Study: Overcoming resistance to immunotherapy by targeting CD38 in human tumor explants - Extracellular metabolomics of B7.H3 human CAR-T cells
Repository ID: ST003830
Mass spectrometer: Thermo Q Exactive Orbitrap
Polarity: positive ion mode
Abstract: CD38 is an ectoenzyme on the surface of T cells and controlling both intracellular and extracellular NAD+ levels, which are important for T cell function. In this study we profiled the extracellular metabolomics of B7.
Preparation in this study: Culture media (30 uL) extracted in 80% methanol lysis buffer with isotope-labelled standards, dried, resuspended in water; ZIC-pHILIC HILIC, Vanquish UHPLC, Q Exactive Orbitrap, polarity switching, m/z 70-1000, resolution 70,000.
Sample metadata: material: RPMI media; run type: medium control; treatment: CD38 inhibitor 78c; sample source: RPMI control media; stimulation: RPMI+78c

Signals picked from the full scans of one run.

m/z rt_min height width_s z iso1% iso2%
115.039 7.65 1.5e6 20 - - -
366.116 7.65 1.2e6 16 - - -
164.071 7.65 8.4e5 14 - - -
107.049 7.65 7.1e5 10 - - -
113.035 7.65 5.8e5 18 - - -
117.068 7.65 5.8e5 7 - - -
142.134 7.65 4.1e5 37 - - -
156.074 7.67 1.3e6 14 - - -
300.134 7.67 6.4e5 20 - - -
170.086 7.67 5.9e5 13 - - -
303.082 7.67 4.9e5 13 - - -
288.203 7.67 3.8e5 13 - - -
597.112 7.67 3.8e5 16 - - -
194.085 7.69 1.3e6 70 - - -
171.090 7.69 1.1e6 16 - - -
260.059 7.69 4.2e5 14 - - -
227.055 7.69 4.0e5 17 - - -
130.159 7.71 3.0e6 87 - - -
273.108 7.71 1.3e6 29 - - -
420.213 7.71 4.8e5 15 - - -
171.077 7.73 2.7e6 14 - - -
100.076 7.73 1.1e6 14 - - -
367.050 7.73 8.9e5 18 - - -
125.038 7.73 3.6e5 52 - - -
230.066 7.73 3.5e5 29 - - -
122.085 7.75 3.6e6 9 - - -
202.119 7.75 3.1e6 17 1 10 -
231.098 7.75 2.4e6 78 - - -
88.076 7.75 1.3e6 67 - - -
391.285 7.75 1.3e6 175 - - -
133.061 7.75 8.4e5 10 - - -
153.066 7.75 5.9e5 23 - - -
187.225 7.77 7.0e5 86 - - -
115.050 7.77 6.8e5 24 - - -
144.982 7.79 1.2e6 46 - - -
291.119 7.79 7.9e5 16 - - -
168.139 7.79 5.2e5 67 - - -
155.107 7.79 3.8e5 62 - - -
161.092 7.80 3.1e6 13 1 11 -
162.107 7.80 2.4e6 9 - - -
